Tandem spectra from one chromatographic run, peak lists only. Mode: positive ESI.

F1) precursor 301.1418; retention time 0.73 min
80.9483=2%
83.8862=1%
91.9303=2%
98.9763=1%
102.0918=3%
105.1260=1%
106.0655=9%
124.0700=1%
136.8755=1%
233.8105=2%
236.9892=2%
301.1417=100%

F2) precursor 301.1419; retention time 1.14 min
59.9832=1%
91.9318=3%
96.1007=1%
102.0916=2%
106.0656=7%
164.9203=2%
219.1303=1%
301.1417=100%

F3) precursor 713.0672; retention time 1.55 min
71.0380=21%
88.0645=20%
177.0438=92%
179.0408=100%
181.0379=20%
283.0506=39%
285.0479=93%
287.0445=47%
336.0547=22%
338.0512=72%
340.0485=50%
391.0555=14%
393.0498=17%
669.0032=27%

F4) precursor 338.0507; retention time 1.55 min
59.0613=100%
71.0501=9%
82.9900=6%
83.0499=18%
97.0055=10%
112.1001=10%
113.0003=12%
183.0419=10%
201.0522=9%
213.0527=10%
238.9669=9%
260.9870=6%
279.0405=20%
302.0199=13%

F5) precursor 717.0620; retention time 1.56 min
71.0380=11%
88.0646=5%
90.0615=7%
177.0436=36%
179.0409=100%
181.0380=53%
285.0472=41%
287.0439=71%
289.0419=29%
338.0508=20%
340.0469=48%
342.0454=48%
344.0432=5%
395.0479=9%

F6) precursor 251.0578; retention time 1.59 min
91.9305=3%
149.0235=5%
194.0597=4%
212.0708=18%
222.0551=100%
223.0601=10%
251.0579=34%

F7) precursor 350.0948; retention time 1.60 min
59.0612=83%
222.0551=48%
223.0585=34%
224.0611=66%
225.0640=12%
251.0578=45%
252.0611=29%
253.0637=100%
254.0661=20%
299.0565=4%
317.0668=16%
318.0680=3%
331.0824=4%
350.0954=18%

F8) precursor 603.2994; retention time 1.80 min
59.0612=11%
91.9322=4%
97.0478=4%
153.0738=3%
171.0841=45%
304.1557=5%
305.1576=100%
306.1615=10%
321.1315=4%
323.1689=6%
357.1812=15%

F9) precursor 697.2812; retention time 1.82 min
59.0612=11%
62.9826=9%
91.9307=6%
104.9928=5%
223.1058=4%
321.1309=11%
399.1395=100%
400.1422=10%

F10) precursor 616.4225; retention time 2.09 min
59.0614=6%
62.0610=4%
91.9289=5%
202.1231=21%
202.2168=100%
203.0371=17%
203.2210=7%

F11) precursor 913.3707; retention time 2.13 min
98.9757=19%
124.9916=11%
143.0018=27%
161.0124=15%
185.0125=19%
203.0241=5%
251.0615=9%
277.0761=10%
437.1934=4%
438.1975=11%
453.1602=15%
471.1694=21%
499.1647=100%
500.1685=13%

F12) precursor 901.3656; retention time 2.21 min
437.1938=11%
487.1628=100%
488.1667=11%

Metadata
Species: Homo sapiens
Acquired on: Q-Exactive
Preparation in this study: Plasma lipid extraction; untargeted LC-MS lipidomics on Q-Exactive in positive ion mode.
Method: positive mode LC-MS, Q-Exactive
Material: plasma
Clinical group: early-stage lung cancer
Dataset: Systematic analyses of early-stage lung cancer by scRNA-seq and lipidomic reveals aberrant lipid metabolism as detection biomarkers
